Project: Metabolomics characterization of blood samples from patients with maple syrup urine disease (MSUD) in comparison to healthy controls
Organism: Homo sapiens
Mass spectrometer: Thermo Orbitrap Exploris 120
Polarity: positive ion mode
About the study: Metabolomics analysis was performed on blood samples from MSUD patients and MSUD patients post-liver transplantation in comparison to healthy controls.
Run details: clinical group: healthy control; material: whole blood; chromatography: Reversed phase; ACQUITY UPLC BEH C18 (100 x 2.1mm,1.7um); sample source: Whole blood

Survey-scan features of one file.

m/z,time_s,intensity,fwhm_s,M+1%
197.1285,97,3.1e5,1,-
852.8698,97,2.8e5,1,-
477.2709,97,2.7e5,1,-
952.1885,97,1.5e6,2,79
695.5592,97,1.5e6,2,40
612.7668,97,1.4e6,2,-
705.2236,97,1.3e6,1,-
524.7633,97,1.3e6,1,33
344.2278,97,1.2e6,1,-
769.1515,97,1.2e6,1,-
612.6954,97,1.2e6,1,-
769.0600,97,1.2e6,1,-
579.8001,97,1.1e6,2,156
780.1575,97,1.0e6,2,-
705.0568,97,1.0e6,1,78
79.4053,97,9.5e5,1,-
933.0606,97,9.4e5,1,-
86.6139,97,8.9e5,1,-
86.6240,97,8.5e5,1,-
777.8810,97,8.3e5,1,-
470.7606,97,8.3e5,1,45
777.9720,97,8.0e5,1,-
263.1389,97,7.9e5,3,-
772.5368,97,7.9e5,2,-
79.4239,97,7.8e5,2,-
79.3961,97,7.4e5,1,-
778.0637,97,6.8e5,1,-
86.6038,97,6.7e5,1,-
869.4482,97,6.7e5,2,-
786.2592,97,6.6e5,3,-
851.5654,97,6.5e5,1,-
86.6341,97,6.4e5,1,-
865.8287,97,6.1e5,2,-
651.0524,97,5.9e5,2,-
693.2725,97,5.8e5,1,-
347.1236,97,5.6e5,4,-
710.9733,97,5.6e5,2,-
73.3143,97,5.5e5,1,-
778.1552,97,5.4e5,2,-
846.1671,97,5.3e5,2,-
772.8719,97,5.2e5,2,-
855.8692,97,5.1e5,1,-
95.2641,97,5.1e5,1,-
510.2572,97,4.9e5,1,-
855.7697,97,4.8e5,1,-
79.4331,97,4.8e5,1,-
831.7251,97,4.5e5,2,-
95.2863,97,4.0e5,1,-
327.2013,97,3.1e5,1,-
851.8658,97,2.8e5,2,-
923.8018,97,2.8e5,1,-
617.6487,97,1.4e6,3,123
660.2105,97,1.3e6,2,-
660.2875,97,1.2e6,2,-
794.4045,97,1.2e6,2,-
79.4146,97,9.4e5,1,-
769.3344,97,8.1e5,1,-
932.9425,97,7.9e5,1,-
705.1392,97,7.9e5,2,-
612.8379,97,7.7e5,1,-
866.0285,97,7.7e5,1,-
713.4757,97,7.5e5,1,-
612.6232,97,7.3e5,2,-
608.2027,97,7.1e5,3,-
768.9694,97,7.0e5,1,-
650.9760,97,6.9e5,2,-
775.5160,97,6.6e5,1,-
865.6273,97,6.6e5,1,-
713.3929,97,6.5e5,2,-
881.1682,97,6.3e5,1,-
933.1775,97,6.1e5,1,-
612.5521,97,6.1e5,1,-
510.7586,97,5.8e5,1,-
73.3058,97,5.8e5,1,-
476.3066,97,5.8e5,2,-
772.3696,97,5.7e5,2,117
86.6442,97,5.6e5,1,-
775.6079,97,5.1e5,1,-
710.0555,97,5.1e5,2,-
855.6691,97,5.1e5,1,-
748.4146,97,5.0e5,1,-
73.3229,97,5.0e5,1,-
693.3551,97,4.9e5,2,-
279.6332,97,4.8e5,2,-
829.9249,97,4.8e5,1,-
866.2295,97,4.8e5,1,-
79.3868,97,4.7e5,1,-
710.8918,97,4.7e5,2,-
73.2972,97,4.6e5,1,-
704.9724,97,4.5e5,2,105
711.1417,97,4.5e5,1,-
413.1537,97,4.3e5,2,-
774.4245,97,4.1e5,2,-
655.5148,97,3.9e5,1,-
699.3492,97,3.5e5,1,-
778.4286,97,3.4e5,1,-
781.7898,97,3.3e5,1,-
658.3623,97,3.3e5,2,-
922.0257,97,1.1e6,2,-
785.8297,97,1.0e6,2,-
618.2057,97,9.5e5,2,-
926.6398,97,8.8e5,1,-
921.9131,97,8.7e5,2,-
687.6017,97,8.0e5,2,117
678.7727,97,7.0e5,2,-
756.2040,97,6.3e5,2,-
510.5078,97,6.1e5,1,-
766.3929,97,5.9e5,2,-
756.2957,97,5.8e5,1,-
921.8021,97,5.2e5,2,170
793.6893,97,5.1e5,1,-
925.9703,97,3.9e5,1,-
89.5068,97,3.3e5,4,-
687.9774,98,1.4e6,2,-
687.7270,98,1.1e6,2,56
611.4243,98,9.8e5,1,68
611.5361,98,8.9e5,2,-
694.6041,98,7.9e5,2,-
678.5724,98,7.7e5,2,-
794.5475,98,7.6e5,3,-
695.4809,98,6.9e5,1,-
785.6861,98,6.8e5,1,-
678.9733,98,4.3e5,1,-
753.9599,98,8.1e5,2,-
756.3532,98,6.7e5,4,-
753.8170,98,6.6e5,4,-
611.3125,98,4.7e5,1,141
766.1069,98,4.6e5,1,-
688.5034,98,4.7e5,1,-
766.2499,98,4.5e5,2,-
572.3131,98,3.5e5,1,-
794.1713,99,1.2e6,3,-
722.1121,99,1.1e6,1,-
794.2234,99,9.8e5,3,-
835.9699,99,9.8e5,3,-
756.4027,99,8.5e5,1,-
721.2402,99,7.0e5,2,-
643.5279,99,4.8e5,2,-
756.4486,99,1.4e6,1,-
756.5437,99,1.1e6,1,-
722.2015,99,1.1e6,1,-
855.4771,99,1.0e6,3,-
340.2593,99,7.5e5,2,-
279.1703,99,7.2e5,2,-
881.6564,99,5.7e5,4,-
882.3552,99,1.3e6,1,-
130.1592,99,1.3e6,4,-
835.9155,99,1.0e6,4,-
934.3743,99,9.9e5,2,-
882.5227,99,9.7e5,2,-
835.8117,99,9.2e5,1,-
882.5782,99,8.6e5,2,-
453.3437,99,8.4e5,2,-
794.0714,99,7.7e5,1,-
922.2491,99,7.5e5,3,-
318.1813,99,7.2e5,2,-
304.2118,99,6.8e5,2,-
756.6395,99,6.4e5,2,-
756.5910,99,6.4e5,2,-
313.1547,99,5.9e5,1,-
684.3817,99,5.7e5,1,-
690.7142,99,5.3e5,2,-
757.3546,99,5.2e5,2,-
840.1476,99,1.6e6,3,-
760.6469,99,1.4e6,2,-
900.6578,99,1.4e6,2,-
905.0835,99,1.3e6,3,-
794.3207,99,1.3e6,2,-
840.5795,99,1.2e6,2,-
934.2593,99,1.0e6,3,-
952.2705,99,1.0e6,2,-
934.4370,99,1.0e6,2,-
784.3392,99,9.4e5,2,-
684.4833,99,9.4e5,2,-
684.6824,99,8.5e5,2,-
684.5827,99,8.4e5,1,-
836.1810,99,6.7e5,6,-
203.0855,99,6.5e5,4,-
171.1380,99,6.4e5,2,-
900.7577,99,6.3e5,3,-
715.1887,99,6.1e5,3,-
158.9613,99,6.0e5,2,-
462.1906,99,5.4e5,2,-
114.0915,99,5.3e5,2,-
847.1166,99,5.1e5,2,-
882.4112,100,1.2e6,4,-
882.2445,100,1.2e6,2,-
952.4931,100,1.1e6,3,-
784.2728,100,1.0e6,3,-
905.1606,100,8.4e5,3,-
760.4246,100,8.1e5,4,-
900.3579,100,5.9e5,3,-
760.2003,100,5.4e5,2,223
900.5565,100,1.5e6,2,-
840.3637,100,1.4e6,2,-
840.5065,100,1.4e6,2,-
840.2190,100,1.3e6,3,-
900.8595,100,1.2e6,1,-
905.2356,100,9.7e5,2,-
882.3001,100,8.7e5,5,-
